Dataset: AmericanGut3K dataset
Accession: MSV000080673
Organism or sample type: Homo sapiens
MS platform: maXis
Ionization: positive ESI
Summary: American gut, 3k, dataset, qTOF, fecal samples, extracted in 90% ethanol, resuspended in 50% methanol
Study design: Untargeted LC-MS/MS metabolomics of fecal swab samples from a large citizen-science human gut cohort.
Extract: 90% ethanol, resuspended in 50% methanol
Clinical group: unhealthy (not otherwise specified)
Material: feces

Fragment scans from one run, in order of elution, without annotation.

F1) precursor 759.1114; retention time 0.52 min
622.030,100%
138.092,34%
121.064,17%
623.030,14%
139.097,6%
558.023,4%
477.977,4%
243.937,4%

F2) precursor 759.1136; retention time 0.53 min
622.029,100%
138.091,37%
121.062,33%
139.096,13%
623.032,12%
624.022,11%
289.944,7%
689.026,5%
122.070,5%
558.014,5%
272.944,5%
721.953,4%

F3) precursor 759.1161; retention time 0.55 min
622.029,100%
138.092,47%
121.063,27%
623.026,19%
540.015,4%

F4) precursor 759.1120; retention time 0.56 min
622.030,100%
138.091,40%
121.064,22%
623.030,15%
540.004,5%
139.093,5%
393.971,5%

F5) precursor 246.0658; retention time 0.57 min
126.011,100%
227.064,19%
144.022,18%
127.018,9%
198.038,9%
206.896,7%
125.003,7%
161.010,7%
174.974,6%
202.026,6%
178.991,6%
128.004,6%
195.036,5%
114.100,5%
156.025,4%
237.028,4%
175.104,4%

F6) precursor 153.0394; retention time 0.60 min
153.040,100%
110.036,11%
82.038,7%
97.012,5%
133.974,5%
130.016,5%
134.938,4%
81.008,4%
111.034,4%
106.988,3%

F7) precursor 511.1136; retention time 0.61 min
267.050,100%
268.056,17%
177.022,12%
236.045,11%
111.029,11%
321.047,10%
239.041,10%
196.086,10%
244.949,10%
215.977,9%
346.841,9%
469.037,8%
84.044,8%
381.062,7%
300.047,7%
360.876,7%
342.276,6%
444.451,6%
335.942,5%

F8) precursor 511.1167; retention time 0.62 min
267.052,100%
268.057,19%
147.993,14%
471.871,10%
299.050,9%
447.964,9%
240.016,7%
134.011,6%
285.057,6%
509.240,6%
509.046,6%
267.022,6%
311.062,6%
403.937,6%
330.057,5%

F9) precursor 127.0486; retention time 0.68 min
127.050,100%
84.959,36%
110.023,6%
102.971,6%
99.041,5%

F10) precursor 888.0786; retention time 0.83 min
267.051,100%
268.051,25%
534.750,12%
599.010,12%
332.964,11%
111.028,10%
516.549,10%
293.113,9%
764.923,8%
576.124,8%
405.960,8%
473.862,8%
143.016,7%
355.945,7%
530.825,7%
634.187,7%
607.936,7%
470.758,6%
669.122,6%
753.051,6%
248.904,6%
272.125,6%
408.137,6%
510.745,6%
610.999,6%
370.391,6%
475.858,5%
735.578,5%

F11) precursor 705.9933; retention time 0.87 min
644.008,100%
602.025,22%
645.002,12%
664.371,11%
581.918,8%
310.373,8%
187.026,8%
389.330,8%
332.392,8%
253.913,7%
471.961,6%
700.129,6%
583.032,6%
644.909,6%
686.018,6%
83.021,6%
256.874,6%
429.917,6%
365.100,5%
495.947,5%
540.034,5%
646.008,5%
265.946,5%
372.031,5%
449.935,5%
463.750,5%
475.997,5%
687.005,5%

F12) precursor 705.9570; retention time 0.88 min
644.004,100%
602.021,31%
84.959,11%
685.959,10%
455.987,10%
582.004,9%
703.725,9%
231.911,8%
347.958,8%
517.994,8%
645.005,7%
83.022,7%
371.970,7%
618.984,7%
432.982,7%
646.013,7%
374.787,6%
519.126,6%
599.966,6%
622.010,6%
475.928,6%
637.968,6%
540.012,5%
597.974,5%
624.235,5%
374.960,5%
476.978,5%
88.112,5%

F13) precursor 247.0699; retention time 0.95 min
126.011,100%
127.016,47%
128.008,33%
247.067,30%
145.025,22%
228.063,19%
144.021,19%
245.071,14%
199.036,14%
88.038,13%
125.005,11%
229.165,8%
227.062,7%
85.026,6%
126.991,6%
156.023,6%
90.044,6%
198.032,6%
229.047,6%
129.010,6%
116.030,5%
178.957,4%
242.001,4%
127.117,4%
191.982,4%
228.030,4%

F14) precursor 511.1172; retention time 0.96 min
267.053,100%
268.052,17%
269.048,11%
147.994,10%
166.007,5%
178.001,4%

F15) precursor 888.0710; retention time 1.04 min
267.054,100%
268.053,12%
147.995,11%
272.136,7%
622.018,5%
689.767,5%

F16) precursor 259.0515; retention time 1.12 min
259.050,100%
126.012,52%
144.018,14%
214.078,13%
159.139,11%
156.026,9%
209.937,9%
213.043,9%
240.975,8%
99.004,7%
176.941,7%
209.185,6%
241.033,6%
223.050,6%
145.029,6%
127.009,5%
167.006,5%
257.150,5%
243.165,5%
254.027,5%

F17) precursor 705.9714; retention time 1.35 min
644.008,100%
705.976,77%
602.012,37%
645.011,23%
603.040,15%
685.992,14%
311.957,13%
518.009,13%
457.980,12%
582.013,11%
284.950,11%
183.074,9%
448.857,9%
477.993,8%
291.946,8%
244.929,8%
191.959,7%
246.852,7%
248.918,7%
254.926,7%
272.871,7%
619.976,7%
670.004,7%
218.872,6%
414.957,6%
617.984,6%
205.963,5%
455.990,5%

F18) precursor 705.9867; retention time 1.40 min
644.010,100%
705.983,69%
602.037,15%
645.018,15%
582.009,7%
583.046,6%
446.372,6%
704.002,5%
432.883,4%
620.107,4%

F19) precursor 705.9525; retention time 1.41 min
644.010,100%
602.019,29%
227.964,12%
688.932,10%
337.892,10%
276.951,10%
622.030,9%
703.995,8%
331.940,8%
455.992,8%
685.976,8%
352.027,8%
243.942,7%
535.819,7%
590.174,7%
645.005,7%
368.965,7%
646.022,7%
382.934,7%
391.977,7%
491.939,6%
185.959,6%
252.935,6%
499.987,6%
187.947,6%
316.938,6%
205.968,6%
212.917,6%

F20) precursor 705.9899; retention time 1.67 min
644.008,100%
705.987,70%
602.020,33%
645.011,17%
455.974,10%
85.083,9%
444.872,9%
289.938,8%
378.966,8%
393.975,8%
582.007,8%
641.513,7%
647.013,6%
598.804,6%
427.442,6%
650.747,6%
246.918,5%
456.932,5%
538.007,5%
703.962,5%
393.908,5%
453.985,5%
354.964,5%
498.981,5%
464.962,5%
620.959,5%
687.118,5%
80.948,4%

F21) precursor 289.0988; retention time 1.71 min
126.012,100%
289.100,69%
272.127,59%
271.086,24%
127.016,21%
273.134,17%
242.054,17%
195.131,11%
161.064,11%
119.051,10%
213.089,10%
167.104,9%
128.003,9%
242.913,9%
131.116,8%
214.082,8%
250.928,7%
270.110,7%
273.080,7%
255.123,7%
114.058,7%
176.953,6%
254.117,6%
176.033,6%
171.040,6%
224.101,6%
185.064,5%
265.004,5%

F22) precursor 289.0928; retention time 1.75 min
289.096,100%
272.130,69%
126.011,67%
156.026,13%
271.090,13%
228.100,12%
193.061,10%
254.115,10%
261.102,10%
195.070,8%
145.022,8%
231.928,7%
240.894,7%
243.066,7%
210.929,7%
212.888,7%
127.018,7%
177.093,7%
273.116,6%
275.308,6%
149.129,5%
213.042,5%
284.810,5%
144.022,5%
228.029,5%
242.056,5%

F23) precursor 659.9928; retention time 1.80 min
659.984,100%
602.027,14%
430.853,12%
261.111,9%
427.097,9%
482.788,8%
337.193,7%
462.992,7%
622.047,7%
440.891,7%
523.899,6%
579.318,6%
632.963,6%
635.183,6%
542.961,6%
390.834,5%

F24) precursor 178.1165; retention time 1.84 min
119.047,100%
146.029,22%
135.122,17%
149.011,17%
152.970,15%
132.008,12%
150.012,11%
160.045,11%
167.976,10%

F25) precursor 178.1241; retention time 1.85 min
178.123,100%
119.048,12%
131.998,5%
128.951,4%
145.938,4%
153.952,4%
154.937,4%
84.957,4%
146.967,3%
158.956,3%
173.081,3%

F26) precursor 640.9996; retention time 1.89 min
641.003,100%
440.032,17%
247.927,15%
582.056,15%
499.995,14%
602.016,14%
597.957,13%
455.998,11%
565.869,10%
615.901,10%
394.976,10%
607.583,10%
459.973,9%
504.811,9%
523.715,9%
637.984,9%
249.992,9%
310.941,9%
399.246,9%
413.968,8%
515.045,8%
603.013,8%
314.006,8%
335.941,8%
608.445,8%

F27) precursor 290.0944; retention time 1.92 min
126.012,100%
271.082,32%
242.059,14%
144.021,13%
114.053,12%
243.060,12%
125.007,11%
143.993,10%
138.019,9%
179.008,9%
141.003,8%
188.047,8%
193.012,8%
270.982,8%
254.116,8%
156.012,7%
215.921,7%
128.010,6%
157.029,6%
272.087,6%
288.076,6%
127.015,5%
202.025,5%
196.021,5%
182.023,5%
87.055,4%
281.900,4%

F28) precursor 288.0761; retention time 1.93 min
126.012,100%
242.061,23%
271.081,21%
144.023,20%
125.002,12%
288.074,10%
156.024,7%
131.046,7%
243.054,5%
272.086,5%
193.020,5%
187.007,5%
203.902,4%
227.142,4%
127.016,4%
116.029,4%

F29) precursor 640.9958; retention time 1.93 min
641.004,100%
602.024,47%
274.937,25%
575.055,23%
603.341,22%
310.992,19%
582.010,15%
313.832,15%
261.937,14%
343.093,14%
164.960,14%
518.000,13%
206.928,12%
574.323,12%
550.782,11%
241.006,11%
479.985,11%
553.821,11%
206.975,10%
226.951,10%
519.857,10%
540.019,10%
276.986,9%
603.037,9%
522.987,9%
542.018,9%
591.975,8%
618.917,8%

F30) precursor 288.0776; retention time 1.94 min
126.012,100%
271.087,49%
288.074,40%
144.025,17%
270.068,17%
156.020,15%
99.000,13%
131.042,8%
123.994,7%
271.042,7%
202.889,6%
212.805,6%
127.009,6%
83.044,6%
127.948,6%
171.025,6%
241.033,6%
272.087,6%
116.025,5%
225.034,5%
242.999,5%
253.039,5%
87.052,5%
125.006,5%
243.043,5%

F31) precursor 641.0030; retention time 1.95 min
602.020,100%
641.000,100%
584.997,31%
504.893,27%
580.517,27%
600.413,27%
333.838,26%
590.031,25%
606.252,24%
461.429,23%
454.784,21%
509.046,20%
455.921,19%
540.081,19%
493.811,19%
305.818,18%
312.813,18%
355.169,18%
455.988,18%
351.967,17%
363.121,15%
499.981,15%
498.011,14%
577.084,14%

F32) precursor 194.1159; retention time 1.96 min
194.117,100%
179.089,13%
118.939,12%
84.946,10%
138.064,10%
109.100,10%
135.048,10%
154.940,8%
89.062,7%
190.986,7%
148.067,7%

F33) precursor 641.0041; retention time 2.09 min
602.029,100%
641.004,77%
332.122,35%
331.950,26%
383.280,26%
160.042,23%
263.948,23%
334.958,21%
526.034,21%
228.954,20%
566.048,20%
593.453,19%
617.958,19%
442.824,18%
545.549,18%
179.070,18%
244.968,17%
330.102,17%
229.918,15%
254.017,15%
457.980,15%
562.003,15%
186.985,15%
605.043,15%
314.995,14%
435.987,14%
295.059,12%
486.983,12%

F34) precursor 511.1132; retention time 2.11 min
267.055,100%
269.043,21%
492.186,10%
254.044,10%
487.199,10%
490.173,10%
205.044,9%
397.158,9%
410.382,9%
370.875,8%
482.056,8%
184.088,7%
349.140,7%
451.246,7%
179.035,7%
458.773,7%
146.058,6%
467.778,6%
484.129,6%
509.199,6%
266.974,6%
290.126,6%
363.150,6%
426.056,6%
323.079,5%
383.035,5%
375.068,5%

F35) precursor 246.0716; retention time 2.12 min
126.012,100%
88.039,26%
227.059,24%
246.074,15%
127.014,6%

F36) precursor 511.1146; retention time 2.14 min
267.051,100%
268.053,22%
469.429,11%
441.176,11%
87.044,9%
166.007,9%
268.889,9%
222.005,8%
400.378,8%
345.107,7%
376.947,7%
269.055,6%
367.253,6%
285.951,6%
327.105,6%
327.964,6%
407.388,6%
411.205,6%
312.996,5%
454.912,5%
445.823,5%
316.078,5%

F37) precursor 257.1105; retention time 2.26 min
239.148,100%
89.060,25%
133.085,18%
240.153,15%
177.111,14%
107.069,11%
133.066,4%

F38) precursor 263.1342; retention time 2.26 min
261.132,100%
161.022,6%
139.051,6%
84.082,5%
115.039,5%
172.078,4%

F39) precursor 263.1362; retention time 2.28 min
261.129,100%
263.133,43%
173.034,10%
123.054,8%
212.996,8%
242.081,8%
120.056,8%
256.952,8%
173.070,7%
81.070,7%
136.930,7%
155.975,7%
168.981,7%
221.065,7%
244.937,7%
220.093,6%
126.017,5%

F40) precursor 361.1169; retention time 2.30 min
361.116,100%
138.010,31%
242.054,19%
197.061,17%
196.054,12%
166.040,12%
295.901,10%
345.145,9%
101.063,9%
359.124,9%
191.142,9%
350.118,9%
343.165,8%
131.002,8%
192.060,8%
228.926,8%
299.221,8%
342.996,8%
163.078,7%
323.148,7%
193.834,7%
319.068,7%
213.157,7%
225.969,7%
310.994,7%
257.149,7%
276.892,7%
352.839,7%

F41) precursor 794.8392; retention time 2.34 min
794.834,100%
652.787,48%
730.870,20%
490.994,13%
778.862,13%
489.858,12%
584.859,12%
460.473,12%
307.958,11%
338.385,11%
428.007,11%
714.813,10%
340.339,10%
320.924,10%
367.994,10%
497.778,10%
507.443,10%
528.891,10%
166.866,9%
432.865,9%
468.165,9%
526.880,9%
520.737,9%
527.917,9%
790.358,9%
374.993,9%
620.856,9%
202.889,8%

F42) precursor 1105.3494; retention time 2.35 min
794.838,100%
795.342,35%
577.364,16%
652.784,16%
743.852,15%
602.844,14%
626.768,13%
528.866,12%
634.763,11%
445.953,11%
731.883,11%
725.843,11%
601.928,10%
562.082,10%
618.891,10%
247.030,10%
415.403,9%
721.895,9%
765.900,9%
655.352,9%
453.921,9%
685.631,9%
482.875,9%
721.778,9%
821.949,8%
510.781,8%
656.795,8%
743.889,8%

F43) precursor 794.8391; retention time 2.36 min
794.839,100%
730.884,15%
731.384,14%
528.873,13%
732.370,12%
743.851,11%
510.877,11%
652.792,11%
634.777,11%
432.928,9%
441.881,9%
726.839,8%
791.914,8%
503.813,8%
494.872,7%
315.932,7%
387.464,7%
731.451,7%
118.107,6%
740.912,6%
791.385,6%
392.904,6%
402.979,6%
663.891,6%
383.845,6%
490.052,5%
564.825,5%
569.712,5%

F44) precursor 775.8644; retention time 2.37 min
757.857,100%
775.862,79%
766.862,52%
758.370,48%
634.777,26%
501.881,24%
510.861,22%
725.856,20%
422.846,19%
767.377,19%
451.825,18%
575.309,17%
554.324,16%
652.796,16%
721.344,16%
356.969,15%
410.824,15%
454.845,15%
657.882,14%
411.828,14%
654.811,14%
728.824,14%
757.940,14%
486.867,13%
412.992,13%
253.962,12%
721.310,12%
622.777,12%

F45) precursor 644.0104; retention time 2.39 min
644.010,100%
602.020,25%
640.999,17%
226.981,9%
148.077,7%
165.024,7%
272.920,6%
562.028,6%
582.020,6%
600.302,6%
491.572,5%
634.328,5%
495.242,5%
511.459,5%
397.156,5%
498.982,5%
642.218,5%
270.003,5%
307.091,5%
528.875,5%
593.193,5%
259.913,4%
347.120,4%
640.816,4%
641.486,4%
312.995,4%
642.000,4%
542.006,4%

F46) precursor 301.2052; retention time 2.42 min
283.174,100%
89.059,26%
133.085,22%
177.112,16%
284.178,13%
285.182,4%

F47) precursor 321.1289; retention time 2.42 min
319.137,100%
261.131,11%
321.133,9%

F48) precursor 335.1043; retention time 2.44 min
333.116,100%
335.103,65%
249.060,11%
333.049,8%
275.109,8%
277.067,8%
198.091,7%
207.052,7%
100.074,7%
289.095,7%
140.006,6%
221.071,6%
198.986,6%
311.102,6%
315.136,6%
331.199,6%
189.046,6%
269.898,6%
137.058,5%
133.020,5%
234.901,4%
203.007,4%

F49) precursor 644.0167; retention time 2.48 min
644.013,100%
602.009,39%
236.072,11%
357.038,11%
526.303,11%
562.013,9%
624.279,9%
633.823,9%
467.056,8%
244.926,8%
582.008,8%
143.073,7%
417.019,7%
435.999,7%
543.835,7%
641.993,7%
535.571,7%
538.012,7%
260.079,6%
331.194,6%
332.959,6%
353.728,6%
477.247,6%
640.962,6%
183.953,6%
215.923,6%
408.065,6%
549.605,6%

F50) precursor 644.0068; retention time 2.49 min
644.009,100%
641.003,20%
602.025,13%
641.509,11%
440.405,8%
482.723,5%
453.148,5%
497.992,4%
286.060,4%
217.016,4%
376.971,4%
543.500,4%
634.860,4%
427.917,4%
617.970,4%
368.181,4%
412.090,4%
414.794,4%
330.986,3%
544.061,3%
180.065,3%
618.023,3%
509.136,3%
542.817,3%
201.957,3%
243.948,3%
275.924,3%
353.986,3%

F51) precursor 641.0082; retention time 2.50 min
641.003,100%
602.026,32%
457.040,21%
459.983,18%
601.847,17%
355.223,16%
248.971,15%
254.921,15%
507.900,15%
627.254,15%
79.056,14%
358.106,14%
481.975,14%
204.024,13%
247.065,13%
327.960,13%
572.039,13%
339.219,12%
399.920,12%
619.975,12%
334.799,11%
553.052,11%
403.177,11%
502.003,11%
472.026,10%
491.192,10%
563.056,10%
526.127,10%
